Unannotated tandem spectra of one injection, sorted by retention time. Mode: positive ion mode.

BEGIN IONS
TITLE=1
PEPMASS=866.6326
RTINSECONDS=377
808.585 100
866.629 71
184.073 16
681.572 2
809.589 1
END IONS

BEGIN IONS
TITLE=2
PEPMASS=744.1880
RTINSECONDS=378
603.518 100
601.509 43
602.512 38
575.504 20
184.074 14
600.509 8
315.282 6
314.277 5
599.502 3
313.274 3
185.076 3
316.283 2
END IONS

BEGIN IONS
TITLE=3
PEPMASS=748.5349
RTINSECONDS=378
184.073 100
361.275 64
359.259 55
607.510 52
388.263 45
185.077 38
390.278 38
186.078 17
746.180 7
730.518 7
484.282 6
482.266 6
563.536 4
387.291 4
125.000 3
203.179 3
269.227 3
292.300 2
362.247 2
290.284 2
740.523 2
462.298 2
201.164 2
599.502 2
END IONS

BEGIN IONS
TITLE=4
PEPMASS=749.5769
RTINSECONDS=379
608.512 100
184.073 84
360.262 67
362.278 66
359.258 59
361.274 57
388.263 46
390.277 45
391.280 41
389.265 41
185.076 33
186.078 27
731.521 13
564.544 8
483.273 7
485.287 7
607.512 6
741.530 5
740.524 5
600.504 5
482.270 4
599.504 4
747.158 4
484.282 4
203.179 4
187.080 4
END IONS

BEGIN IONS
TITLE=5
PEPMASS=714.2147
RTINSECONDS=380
573.491 100
534.527 36
599.508 28
696.574 24
696.601 12
184.075 11
655.488 8
362.282 8
264.266 7
278.290 7
516.502 6
351.249 5
313.271 5
278.275 4
697.481 4
287.232 4
363.286 4
552.531 4
380.311 3
353.255 3
341.300 3
552.512 3
552.581 3
296.293 3
516.526 3
364.286 2
696.627 2
696.479 2
END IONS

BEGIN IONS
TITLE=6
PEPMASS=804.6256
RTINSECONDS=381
746.571 100
184.073 15
649.524 5
619.565 4
761.440 3
663.538 2
605.539 2
717.527 2
663.564 1
621.481 1
576.505 1
369.210 1
575.505 1
719.571 1
END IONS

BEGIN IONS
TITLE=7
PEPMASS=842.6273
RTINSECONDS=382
842.627 100
784.587 19
184.074 16
657.571 1
839.941 1
END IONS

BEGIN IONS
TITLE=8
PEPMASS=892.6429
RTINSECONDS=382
892.643 100
834.602 54
184.073 13
792.594 1
709.574 1
833.562 1
835.610 1
END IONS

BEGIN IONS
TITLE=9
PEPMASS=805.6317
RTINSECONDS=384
805.642 100
184.074 30
747.572 27
718.572 20
620.575 7
664.525 6
650.549 5
747.643 4
664.547 4
650.509 4
762.492 3
620.607 3
747.665 3
623.523 2
762.451 2
651.545 2
622.483 2
746.572 2
606.558 2
457.208 2
649.516 1
618.588 1
576.499 1
506.223 1
747.481 1
457.224 1
803.015 1
746.542 1
END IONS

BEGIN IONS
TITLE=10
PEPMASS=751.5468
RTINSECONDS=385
184.073 100
579.536 67
185.076 37
749.229 4
124.999 3
327.292 2
END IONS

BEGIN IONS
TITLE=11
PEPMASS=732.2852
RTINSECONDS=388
184.073 100
185.076 23
714.599 7
730.270 3
125.000 2
END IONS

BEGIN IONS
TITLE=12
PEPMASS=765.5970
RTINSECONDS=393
765.597 100
580.537 37
625.517 20
184.073 8
186.078 5
185.076 4
579.536 4
187.080 2
386.279 1
624.517 1
341.306 1
624.574 1
380.314 1
END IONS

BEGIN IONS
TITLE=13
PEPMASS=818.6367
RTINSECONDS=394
760.585 100
184.073 19
677.551 4
761.585 2
END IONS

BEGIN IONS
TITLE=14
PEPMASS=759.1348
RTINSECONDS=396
184.073 100
618.582 23
185.076 16
617.571 8
757.550 6
741.628 5
734.558 4
617.540 3
605.536 3
590.521 2
757.125 2
END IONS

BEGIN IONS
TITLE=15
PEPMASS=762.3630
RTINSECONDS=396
184.073 100
185.076 55
186.078 34
760.159 14
125.000 7
577.518 5
86.098 3
END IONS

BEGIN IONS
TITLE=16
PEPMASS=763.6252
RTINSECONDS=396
184.073 100
185.076 53
186.078 40
761.157 6
187.081 6
578.520 6
125.000 3
END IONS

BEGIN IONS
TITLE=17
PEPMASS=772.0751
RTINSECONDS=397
184.074 100
761.590 30
760.586 28
185.077 20
762.595 6
186.077 6
772.075 5
723.498 5
724.494 3
599.501 3
600.502 3
125.000 2
631.567 2
770.138 2
577.524 1
725.499 1
630.570 1
631.593 1
86.098 1
146.980 1
END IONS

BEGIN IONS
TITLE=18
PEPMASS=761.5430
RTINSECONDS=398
184.073 100
185.075 44
759.161 15
125.000 9
86.098 4
184.961 3
497.345 3
578.521 3
496.338 2
END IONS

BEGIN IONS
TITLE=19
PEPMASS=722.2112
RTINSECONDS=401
581.532 100
579.524 40
580.530 32
679.470 12
184.075 10
279.161 6
579.553 6
359.270 5
578.530 5
607.562 4
679.446 4
364.265 4
705.483 3
149.022 2
444.425 2
164.012 2
567.566 2
409.380 2
END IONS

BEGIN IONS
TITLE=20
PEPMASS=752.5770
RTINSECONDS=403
611.539 100
362.279 42
388.295 33
391.281 31
363.282 28
361.275 25
389.297 25
390.278 20
387.291 18
392.284 18
365.266 13
364.263 11
734.539 8
366.269 7
610.528 7
485.286 4
609.529 4
486.289 4
750.147 3
203.180 2
511.300 2
512.305 2
270.231 2
293.305 2
484.284 2
204.183 2
465.321 1
292.303 1
END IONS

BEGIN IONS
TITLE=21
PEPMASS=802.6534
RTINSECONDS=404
802.652 100
184.073 16
578.523 15
577.517 3
661.555 2
386.278 2
387.279 2
617.553 1
603.530 1
385.278 1
417.301 1
701.536 1
418.303 1
787.603 1
416.290 1
END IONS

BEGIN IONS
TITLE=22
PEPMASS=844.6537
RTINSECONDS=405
786.601 100
844.652 22
184.074 11
787.597 4
END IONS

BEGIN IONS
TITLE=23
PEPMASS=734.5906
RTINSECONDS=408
734.581 100
593.574 85
184.073 24
END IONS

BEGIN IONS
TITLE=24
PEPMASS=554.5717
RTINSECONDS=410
536.563 100
264.268 38
280.322 35
554.572 23
518.551 9
298.332 5
282.279 5
252.268 4
268.323 4
506.554 3
265.272 2
279.317 2
END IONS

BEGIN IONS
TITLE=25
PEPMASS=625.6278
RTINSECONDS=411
625.622 100
88.113 62
520.515 56
264.268 35
608.406 23
538.510 19
608.364 17
552.352 16
590.493 11
590.586 11
495.260 10
608.531 9
590.529 8
559.490 8
309.214 8
187.145 6
313.259 6
309.238 6
496.269 5
113.139 4
607.535 3
131.085 1
END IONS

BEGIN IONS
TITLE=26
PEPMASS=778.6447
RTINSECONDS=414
720.590 100
637.560 66
184.073 17
414.310 7
415.313 6
593.565 5
413.304 4
388.291 4
362.277 3
365.263 3
389.298 3
364.264 3
363.277 2
387.292 2
417.295 2
361.273 2
418.297 2
760.550 1
638.555 1
366.271 1
579.527 1
769.555 1
185.075 1
392.286 1
416.290 1
636.546 1
770.558 1
END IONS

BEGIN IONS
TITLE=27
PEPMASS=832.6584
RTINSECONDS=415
774.600 100
832.650 68
184.073 16
604.539 12
745.562 9
747.607 3
603.530 2
746.606 2
691.460 1
775.602 1
744.550 1
691.565 1
749.617 1
END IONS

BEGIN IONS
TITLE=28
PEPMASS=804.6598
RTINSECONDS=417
746.607 100
804.658 16
184.074 13
747.607 3
619.569 2
605.550 2
END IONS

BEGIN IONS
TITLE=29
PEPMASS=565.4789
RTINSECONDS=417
547.528 100
565.485 34
311.262 34
547.476 28
264.271 20
265.272 18
529.518 17
263.257 17
262.254 14
283.278 8
282.276 3
253.264 3
251.235 3
530.489 2
281.272 2
227.193 2
95.083 2
291.292 2
250.253 2
121.099 2
57.040 2
93.072 2
283.215 1
253.282 1
252.286 1
251.262 1
517.495 1
END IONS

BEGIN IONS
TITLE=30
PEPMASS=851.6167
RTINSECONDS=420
627.532 100
791.506 58
769.602 25
764.587 21
184.073 20
652.533 12
653.558 11
341.304 8
578.515 8
577.520 8
552.511 5
750.563 5
578.542 5
748.469 4
262.049 4
710.551 4
551.501 4
792.492 4
225.101 4
628.533 4
710.505 4
750.528 4
792.541 3
768.591 3
764.542 3
790.509 3
794.566 3
710.597 2
END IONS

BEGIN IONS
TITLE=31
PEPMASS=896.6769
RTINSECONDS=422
838.632 100
896.676 52
184.073 10
839.641 3
753.560 1
END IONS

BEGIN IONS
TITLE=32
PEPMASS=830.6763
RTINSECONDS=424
772.623 100
830.675 21
184.073 11
END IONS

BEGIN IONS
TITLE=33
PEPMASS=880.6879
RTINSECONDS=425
822.638 100
762.598 29
880.677 22
184.074 12
763.600 5
627.529 3
681.589 3
797.632 3
823.657 3
820.526 2
603.554 2
779.569 2
797.592 1
762.656 1
838.637 1
820.493 1
END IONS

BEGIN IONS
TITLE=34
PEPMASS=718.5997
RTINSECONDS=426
718.594 100
577.520 60
339.289 31
380.315 14
329.328 10
390.277 5
184.072 3
603.532 2
340.294 2
700.575 2
603.554 2
462.301 2
683.541 2
452.339 1
295.320 1
308.295 1
563.535 1
282.340 1
265.254 1
327.319 1
454.344 1
328.333 1
355.334 1
255.298 1
292.300 1
603.509 1
END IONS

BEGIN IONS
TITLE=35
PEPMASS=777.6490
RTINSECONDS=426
386.278 100
385.274 85
392.292 61
636.544 57
393.296 55
509.286 10
759.550 10
508.283 7
307.299 5
294.316 5
308.301 5
635.540 4
295.319 4
389.305 3
775.085 3
637.550 2
467.331 2
466.329 2
184.073 2
390.277 2
131.085 1
415.322 1
387.280 1
355.281 1
145.100 1
119.085 1
END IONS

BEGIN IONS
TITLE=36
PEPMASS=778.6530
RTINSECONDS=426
389.305 100
637.553 69
390.278 51
386.277 49
415.321 39
387.280 35
385.274 27
393.296 25
392.292 18
364.261 15
394.299 14
778.662 11
184.073 11
760.562 10
512.312 8
636.548 3
776.091 3
509.286 3
510.288 3
292.298 3
538.330 3
464.317 2
635.542 2
308.301 2
295.318 2
305.284 2
307.297 2
294.315 1
END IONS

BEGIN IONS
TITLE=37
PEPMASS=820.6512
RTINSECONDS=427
679.565 100
762.600 62
184.072 11
761.541 5
680.571 4
341.305 4
382.309 1
END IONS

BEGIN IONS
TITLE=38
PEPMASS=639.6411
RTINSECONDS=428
639.632 100
88.112 35
534.531 14
524.469 13
552.531 7
264.265 7
621.578 6
534.512 6
516.510 5
604.519 4
524.503 4
621.603 2
504.517 1
604.494 1
95.087 1
282.272 1
END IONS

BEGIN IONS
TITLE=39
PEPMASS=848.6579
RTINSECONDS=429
848.657 100
790.625 57
184.073 16
789.621 7
185.076 1
END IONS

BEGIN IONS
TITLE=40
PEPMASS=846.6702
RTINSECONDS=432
788.618 100
846.670 24
184.074 10
789.622 1
END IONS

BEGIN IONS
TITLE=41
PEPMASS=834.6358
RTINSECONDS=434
775.579 100
651.587 60
776.614 31
774.567 13
650.582 7
184.072 7
END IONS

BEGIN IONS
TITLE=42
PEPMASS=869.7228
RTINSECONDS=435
811.669 100
869.720 17
184.073 16
684.600 5
812.670 3
END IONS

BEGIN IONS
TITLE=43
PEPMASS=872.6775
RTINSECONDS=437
814.633 100
872.672 64
184.073 12
815.642 2
731.604 1
813.576 1
END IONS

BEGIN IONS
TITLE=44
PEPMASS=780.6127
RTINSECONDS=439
639.573 100
388.293 26
389.298 17
387.289 15
393.296 13
184.073 9
392.292 7
394.299 7
511.298 2
638.572 2
640.580 2
762.576 1
END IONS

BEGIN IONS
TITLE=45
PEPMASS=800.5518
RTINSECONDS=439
184.073 100
185.076 32
782.660 15
798.114 6
125.000 4
659.579 4
86.098 1
END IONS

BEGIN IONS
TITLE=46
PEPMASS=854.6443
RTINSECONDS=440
854.642 100
655.567 38
796.585 31
669.584 3
184.074 2
671.621 1
656.561 1
577.500 1
797.629 1
794.540 1
185.074 1
797.587 1
385.271 1
801.661 1
795.614 1
753.578 1
59.065 1
767.550 1
436.309 1
392.251 1
END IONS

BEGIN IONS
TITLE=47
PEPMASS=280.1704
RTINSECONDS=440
149.024 100
150.027 97
206.090 17
205.087 6
121.029 5
122.033 4
93.035 1
END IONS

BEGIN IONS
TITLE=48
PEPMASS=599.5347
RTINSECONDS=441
564.540 100
311.248 66
59.063 49
328.322 46
582.546 26
269.226 26
340.292 17
313.282 16
581.483 15
385.280 15
209.132 13
299.283 11
293.240 9
117.078 8
293.218 8
581.507 7
564.568 6
564.587 6
293.225 6
283.252 6
254.281 6
385.258 5
181.101 5
161.138 5
211.150 4
177.158 4
157.105 3
123.118 3
END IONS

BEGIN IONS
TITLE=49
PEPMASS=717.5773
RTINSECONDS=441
340.294 100
339.289 64
576.543 54
378.277 47
379.282 40
354.313 14
353.308 11
326.276 10
325.276 10
392.294 6
365.265 5
393.296 5
699.559 5
462.301 5
364.268 5
463.305 5
294.289 4
577.523 4
293.285 3
575.535 3
452.318 3
575.560 3
280.305 2
367.331 2
END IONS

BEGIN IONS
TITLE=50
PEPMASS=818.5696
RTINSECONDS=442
818.574 100
760.587 23
633.585 16
677.549 11
184.073 6
775.532 3
775.499 1
164.010 1
655.566 1
677.598 1
760.534 1
491.256 1
759.530 1
775.562 1
655.592 1
759.553 1
634.597 1
END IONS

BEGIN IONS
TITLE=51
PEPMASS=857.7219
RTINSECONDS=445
799.667 100
184.074 20
716.638 11
672.607 5
797.520 3
798.619 2
672.631 2
716.609 2
658.573 2
840.667 2
799.562 2
770.533 2
756.570 2
772.606 2
781.649 2
633.574 2
291.198 2
798.655 1
658.595 1
770.613 1
673.515 1
762.490 1
672.580 1
563.506 1
840.588 1
393.254 1
762.516 1
END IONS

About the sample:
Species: Mus musculus
Study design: Macrophages from wild type and RAGE knockout mice were left untreated or exposed to BSA control, palmitate plus oleate, or conditioned media from adipocytes treated with BSA or palmitate plus oleate. The study examines how fatty acids and genotype affect macrophage lipid levels, with 4 replicates per group.
Genotype: wild type
Treatment: adipocyte conditioned medium, palmitate + oleate
Method: QTOF positive mode
Material: macrophages
Data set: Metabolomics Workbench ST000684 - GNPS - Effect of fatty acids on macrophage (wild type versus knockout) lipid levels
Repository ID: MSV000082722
